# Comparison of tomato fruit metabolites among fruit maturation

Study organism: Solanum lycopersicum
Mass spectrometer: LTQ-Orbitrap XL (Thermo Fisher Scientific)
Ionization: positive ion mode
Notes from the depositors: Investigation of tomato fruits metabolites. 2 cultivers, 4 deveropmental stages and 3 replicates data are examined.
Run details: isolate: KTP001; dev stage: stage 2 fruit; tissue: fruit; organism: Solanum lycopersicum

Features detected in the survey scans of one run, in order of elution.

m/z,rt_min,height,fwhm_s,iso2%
578.549,0.13,4.0e4,13,-
578.466,0.32,4.4e4,13,-
327.116,0.35,4.6e4,17,-
578.238,0.41,3.7e4,6,-
199.323,0.44,6.2e4,21,-
115.075,0.54,5.2e4,17,-
327.098,0.54,5.0e4,13,-
110.005,0.70,2.3e5,5,-
110.012,0.70,2.1e5,5,-
129.979,0.70,2.1e5,6,-
578.242,0.70,1.6e5,6,-
231.035,0.70,1.5e5,6,-
124.024,0.70,1.1e5,5,-
113.532,0.70,7.5e4,6,-
578.014,0.70,4.6e4,9,-
218.984,0.72,2.5e5,5,-
328.898,0.72,2.5e5,5,-
270.945,0.72,2.4e5,5,-
143.997,0.72,2.4e5,6,-
187.082,0.72,2.3e5,6,-
327.112,0.72,2.2e5,5,-
255.944,0.72,2.2e5,5,-
130.040,0.72,2.1e5,6,-
577.970,0.72,1.9e5,7,-
249.045,0.72,1.8e5,7,-
353.947,0.72,1.8e5,6,-
257.977,0.72,1.8e5,5,-
227.984,0.72,1.8e5,5,-
189.097,0.72,1.6e5,5,-
190.077,0.72,1.6e5,10,-
190.068,0.72,1.5e5,7,-
314.918,0.72,1.4e5,5,-
190.072,0.72,1.4e5,6,-
228.968,0.72,1.4e5,5,-
148.976,0.72,1.3e5,5,-
512.886,0.72,1.3e5,6,-
190.039,0.72,1.3e5,7,-
160.993,0.72,1.2e5,6,-
472.246,0.72,1.0e5,7,-
190.090,0.72,9.1e4,7,-
284.925,0.72,9.1e4,5,-
255.939,0.72,8.9e4,6,-
286.958,0.72,8.9e4,5,-
149.953,0.72,8.8e4,6,-
680.034,0.72,8.7e4,6,-
174.025,0.72,8.6e4,6,-
346.957,0.72,8.2e4,7,-
311.972,0.72,7.8e4,5,-
213.024,0.72,7.5e4,7,-
190.095,0.72,6.6e4,7,-
199.331,0.72,6.2e4,6,-
794.063,0.72,6.1e4,7,-
199.236,0.72,6.1e4,7,-
190.098,0.72,5.9e4,10,-
797.268,0.72,5.7e4,7,-
190.021,0.72,5.6e4,9,-
457.034,0.72,5.3e4,17,-
190.016,0.72,4.4e4,6,-
327.107,0.74,2.2e5,4,-
578.196,0.74,1.7e5,6,-
190.056,0.74,1.6e5,10,-
122.537,0.74,1.6e5,10,-
190.047,0.74,1.5e5,7,-
190.063,0.74,1.5e5,14,-
190.051,0.74,1.5e5,9,-
263.933,0.74,1.4e5,5,-
578.125,0.74,1.4e5,12,-
130.526,0.74,1.4e5,7,-
190.043,0.74,1.3e5,9,-
197.041,0.74,1.1e5,6,-
190.079,0.74,1.1e5,9,-
190.030,0.74,9.7e4,14,-
577.856,0.74,9.0e4,6,-
190.026,0.74,8.5e4,12,-
577.874,0.74,8.0e4,10,-
578.271,0.74,8.0e4,11,-
198.522,0.74,7.9e4,6,-
198.517,0.74,6.7e4,7,-
199.399,0.74,6.6e4,7,-
199.335,0.74,6.0e4,10,-
190.101,0.74,5.4e4,10,-
457.041,0.74,4.9e4,13,-
143.050,0.74,4.7e4,7,-
190.005,0.74,4.7e4,10,-
327.127,0.74,4.4e4,10,-
112.112,0.76,1.2e5,10,-
578.114,0.76,1.0e5,7,-
578.166,0.76,5.2e4,13,-
234.181,0.78,1.1e5,9,-
225.052,0.78,6.1e4,9,-
185.069,0.80,1.9e5,5,-
429.240,0.80,1.5e5,5,-
183.959,0.80,1.2e5,6,-
203.053,0.87,2.2e5,9,-
327.100,0.87,2.1e5,15,-
578.228,0.87,1.4e5,5,-
546.597,0.87,1.0e5,10,-
578.189,0.87,9.3e4,13,-
578.292,0.87,9.2e4,10,-
578.149,0.87,5.4e4,27,-
198.506,0.87,4.9e4,19,-
199.299,0.87,4.8e4,29,-
284.134,0.89,9.2e4,4,-
578.312,0.89,8.1e4,19,-
457.044,0.89,7.2e4,7,-
190.023,0.89,6.4e4,17,-
199.321,0.89,5.6e4,17,-
286.092,0.91,2.6e5,5,-
160.097,0.91,2.4e5,9,-
543.132,0.91,2.1e5,16,-
129.066,0.91,1.8e5,4,-
448.166,0.91,1.4e5,13,-
191.103,0.91,1.3e5,4,-
157.061,0.91,1.3e5,4,-
351.069,0.91,1.3e5,6,-
260.053,0.91,1.2e5,4,-
475.177,0.91,1.2e5,6,-
489.193,0.91,1.1e5,6,-
577.995,0.91,1.1e5,19,-
176.103,0.91,1.0e5,9,-
190.032,0.91,9.7e4,18,-
190.085,0.91,8.5e4,23,-
577.948,0.91,5.0e4,11,-
190.008,0.91,3.3e4,20,-
460.203,0.93,2.5e5,4,-
162.076,0.93,2.3e5,7,-
258.110,0.93,2.1e5,13,-
204.087,0.93,1.9e5,6,-
119.016,0.93,1.8e5,4,-
101.060,0.93,1.6e5,4,-
282.120,0.93,1.6e5,4,-
578.077,0.93,1.6e5,7,-
190.066,0.93,1.5e5,18,-
190.061,0.93,1.4e5,30,-
190.057,0.93,1.4e5,20,-
148.097,0.93,1.3e5,7,-
578.168,0.93,1.3e5,6,-
393.043,0.93,1.3e5,7,-
276.119,0.93,1.3e5,5,-
578.126,0.93,1.3e5,12,-
190.074,0.93,1.3e5,18,-
144.066,0.93,1.3e5,8,-
217.130,0.93,1.2e5,6,-
578.139,0.93,1.2e5,22,-
190.040,0.93,1.2e5,18,-
578.005,0.93,1.2e5,9,-
190.044,0.93,1.2e5,36,-
122.027,0.93,1.1e5,12,-
199.313,0.93,1.0e5,18,-
249.037,0.93,9.8e4,10,-
198.516,0.93,8.8e4,12,-
147.072,0.93,8.6e4,11,-
152.071,0.93,8.5e4,6,-
174.076,0.93,6.1e4,9,-
129.102,0.93,6.0e4,8,-
199.335,0.93,5.9e4,17,-
159.051,0.93,5.5e4,14,-
335.788,0.93,4.8e4,7,-
190.016,0.93,4.6e4,18,-
190.105,0.93,3.8e4,13,-
189.973,0.93,3.4e4,28,-
184.073,0.95,2.5e5,14,-
129.018,0.95,2.4e5,5,-
152.057,0.95,1.9e5,4,-
327.112,0.95,1.8e5,10,-
190.053,0.95,1.4e5,20,-
578.056,0.95,1.1e5,13,-
326.116,0.95,1.1e5,21,-
296.098,0.95,1.1e5,6,-
190.082,0.95,1.0e5,22,-
190.036,0.95,9.6e4,20,-
578.045,0.95,9.1e4,23,-
190.088,0.95,8.9e4,32,-
152.054,0.95,8.2e4,6,-
190.028,0.95,7.6e4,21,-
190.019,0.95,6.2e4,19,-
307.043,0.95,6.1e4,12,-
298.077,0.95,6.0e4,8,-
199.331,0.95,5.3e4,19,-
190.012,0.95,4.6e4,27,-
140.071,0.95,4.6e4,6,-
199.304,0.95,4.0e4,12,-
199.295,0.95,4.0e4,17,-
190.140,0.95,3.6e4,10,-
374.108,0.97,2.6e5,3,-
199.317,0.97,2.2e5,15,-
123.044,0.97,1.9e5,5,-
119.049,0.97,1.7e5,6,-
250.038,0.97,1.3e5,5,-
578.102,0.97,1.1e5,24,-
578.083,0.97,1.0e5,7,-
326.072,0.97,1.0e5,8,-
578.222,0.97,9.8e4,9,-
223.118,0.97,9.4e4,9,-
337.077,0.97,7.7e4,9,-
198.510,0.97,6.3e4,16,-
473.105,0.97,5.0e4,9,-
131.047,0.97,4.6e4,9,-
190.134,0.97,4.4e4,14,-
199.326,0.97,3.8e4,15,-
146.081,0.99,2.1e5,20,-
578.159,0.99,1.4e5,12,-
578.094,0.99,1.1e5,12,-
578.033,0.99,9.5e4,17,-
803.090,0.99,8.5e4,12,-
230.981,0.99,6.7e4,14,-
159.076,0.99,6.4e4,11,-
101.071,1.01,2.4e5,12,-
327.094,1.01,2.0e5,6,-
407.031,1.01,2.0e5,13,-
195.088,1.01,1.8e5,8,-
182.078,1.01,1.1e5,7,-
498.929,1.01,1.1e5,9,-
577.872,1.01,1.1e5,6,-
577.985,1.01,9.9e4,6,-
690.956,1.01,8.9e4,5,-
198.514,1.01,8.3e4,25,-
577.927,1.01,7.9e4,8,-
578.011,1.01,7.6e4,13,-
185.032,1.01,6.3e4,12,-
231.004,1.01,5.1e4,10,-
395.067,1.03,2.2e5,15,-
577.855,1.03,1.1e5,13,-
577.894,1.03,7.6e4,12,-
332.074,1.03,5.4e4,6,-
577.820,1.03,4.3e4,16,-
765.135,1.03,3.9e4,7,-
282.021,1.03,3.7e4,27,-
575.131,1.05,1.1e5,12,-
230.975,1.05,7.1e4,11,-
118.089,1.05,7.1e4,10,-
147.069,1.05,6.3e4,15,-
304.150,1.05,5.2e4,14,-
575.104,1.05,4.4e4,12,-
557.120,1.07,8.6e4,11,-
312.165,1.07,7.1e4,7,-
198.518,1.07,6.6e4,30,-
578.173,1.07,6.0e4,8,-
261.037,1.07,5.9e4,19,-
279.048,1.07,3.6e4,5,-
327.074,1.08,1.2e5,9,-
578.210,1.08,6.8e4,5,-
296.058,1.08,6.0e4,13,-
117.055,1.08,3.8e4,27,-
474.218,1.10,2.5e5,12,-
181.071,1.10,5.6e4,21,-
277.092,1.10,4.2e4,9,-
187.126,1.10,3.4e4,19,-
289.092,1.12,2.1e5,21,-
259.081,1.12,8.5e4,9,-
552.177,1.12,7.5e4,16,-
307.102,1.12,6.0e4,17,-
619.044,1.12,5.7e4,19,-
577.989,1.12,5.6e4,7,-
611.287,1.12,3.9e4,21,-
335.074,1.12,3.2e4,8,-
577.959,1.14,8.9e4,21,-
302.039,1.14,8.0e4,13,-
226.011,1.14,7.8e4,9,-
126.055,1.14,7.0e4,106,-
603.072,1.14,6.5e4,17,-
577.882,1.14,5.0e4,10,-
589.086,1.14,4.2e4,15,-
591.108,1.14,4.0e4,8,-
589.070,1.14,3.6e4,12,-
171.138,1.14,3.2e4,13,-
176.092,1.16,1.4e5,15,-
427.017,1.16,1.2e5,14,-
397.056,1.16,7.5e4,10,-
577.841,1.16,4.9e4,5,-
227.128,1.16,4.3e4,21,-
411.045,1.16,3.7e4,6,-
577.946,1.18,7.3e4,5,-
522.203,1.18,4.7e4,12,-
206.026,1.18,4.4e4,11,-
325.043,1.18,3.6e4,11,-
351.014,1.18,3.5e4,7,-
340.124,1.20,1.8e5,10,-
337.062,1.20,5.2e4,8,-
607.081,1.20,4.8e4,11,-
158.003,1.20,4.6e4,5,-
810.917,1.20,4.2e4,12,-
382.029,1.20,4.0e4,9,-
153.091,1.20,3.9e4,21,-
197.117,1.20,3.6e4,14,-
141.018,1.22,2.3e5,6,-
109.028,1.22,6.3e4,32,-
369.011,1.22,4.7e4,7,-
215.128,1.22,4.0e4,15,-
113.060,1.22,3.5e4,15,-
213.112,1.22,3.3e4,11,-
578.245,1.24,5.0e4,6,-
157.086,1.24,4.2e4,15,-
131.090,1.24,3.7e4,6,-
119.107,1.24,3.2e4,17,-
238.092,1.26,1.7e5,6,-
244.093,1.26,1.4e5,6,-
327.105,1.26,9.8e4,6,-
578.139,1.26,4.7e4,8,-
112.051,1.28,2.4e5,6,-
148.043,1.28,2.2e5,6,-
189.123,1.28,1.8e5,6,-
111.008,1.28,1.8e5,6,-
152.054,1.28,1.7e5,7,-
151.062,1.28,1.7e5,6,-
372.114,1.28,1.1e5,6,-
664.117,1.28,1.1e5,6,-
136.062,1.28,1.0e5,5,-
233.059,1.28,9.8e4,5,-
263.087,1.28,9.7e4,6,-
578.270,1.28,8.1e4,5,-
274.092,1.28,7.7e4,6,-
321.093,1.28,7.6e4,5,-
148.032,1.28,7.3e4,5,-
276.108,1.28,7.2e4,5,-
109.065,1.28,5.3e4,10,-
578.149,1.28,4.9e4,7,-
578.181,1.28,4.8e4,7,-
160.060,1.28,4.7e4,6,-
457.028,1.28,4.3e4,9,-
172.060,1.28,4.3e4,8,-
339.092,1.28,4.2e4,9,-
393.045,1.28,4.1e4,5,-
222.097,1.28,3.7e4,5,-
186.076,1.28,3.5e4,19,-
162.076,1.30,2.4e5,5,-
250.038,1.30,2.0e5,5,-
332.134,1.30,1.8e5,5,-
124.039,1.30,1.6e5,8,-
162.022,1.30,1.5e5,7,-
324.050,1.30,1.3e5,5,-
188.092,1.30,1.2e5,9,-
154.086,1.30,8.9e4,5,-
594.115,1.30,8.5e4,5,-
123.055,1.30,6.6e4,8,-
578.227,1.30,6.2e4,7,-
137.060,1.30,6.0e4,6,-
123.047,1.30,5.9e4,5,-
230.997,1.30,5.5e4,8,-
219.134,1.30,3.3e4,5,-
423.017,1.33,1.4e5,10,-
364.065,1.33,1.2e5,6,-
599.058,1.33,1.0e5,10,-
106.050,1.33,8.7e4,9,-
152.071,1.33,7.2e4,10,-
404.035,1.33,5.5e4,5,-
437.973,1.33,3.6e4,14,-
199.231,1.33,3.3e4,18,-
438.981,1.35,2.5e5,9,-
615.035,1.35,1.5e5,7,-
327.091,1.35,1.1e5,5,-
114.055,1.35,3.7e4,12,-
212.008,1.37,9.3e4,6,-
238.071,1.37,7.1e4,13,-
166.072,1.37,5.6e4,5,-
577.724,1.37,5.1e4,9,-
129.055,1.37,4.8e4,26,-
371.316,1.37,4.7e4,4,-
176.055,1.39,1.2e5,6,-
577.835,1.39,1.2e5,8,-
577.797,1.39,7.5e4,8,-
474.218,1.41,1.8e5,14,-
188.055,1.41,1.6e5,14,-
577.936,1.41,1.2e5,7,-
577.810,1.41,1.1e5,11,-
577.845,1.41,9.0e4,10,-
198.511,1.41,8.2e4,15,-
577.900,1.41,7.5e4,14,-
268.946,1.41,7.3e4,7,-
190.029,1.41,7.2e4,18,-
577.741,1.41,7.1e4,8,-
158.045,1.41,6.7e4,5,-
221.092,1.41,6.3e4,6,-
398.202,1.41,5.3e4,6,-
131.750,1.41,4.9e4,11,-
190.097,1.41,4.5e4,18,-
522.379,1.41,3.9e4,12,-
376.233,1.41,3.7e4,12,-
182.076,1.43,2.0e5,11,-
327.082,1.43,1.7e5,11,-
578.040,1.43,8.9e4,12,-
578.012,1.43,8.8e4,9,-
276.144,1.43,5.8e4,15,-
199.328,1.43,5.0e4,13,-
344.134,1.43,4.9e4,13,-
578.090,1.43,4.8e4,25,-
179.070,1.43,3.6e4,24,-
294.155,1.45,9.1e4,14,-
287.980,1.45,7.5e4,28,-
578.125,1.45,7.3e4,5,-
190.094,1.45,5.3e4,23,-
198.520,1.45,4.4e4,9,-
198.508,1.45,3.9e4,27,-
190.123,1.45,3.3e4,13,-
369.129,1.47,1.3e5,7,-
577.761,1.47,1.1e5,7,-
190.037,1.47,8.7e4,21,-
319.150,1.47,8.0e4,9,-
199.309,1.47,7.7e4,26,-
190.031,1.47,6.8e4,11,-
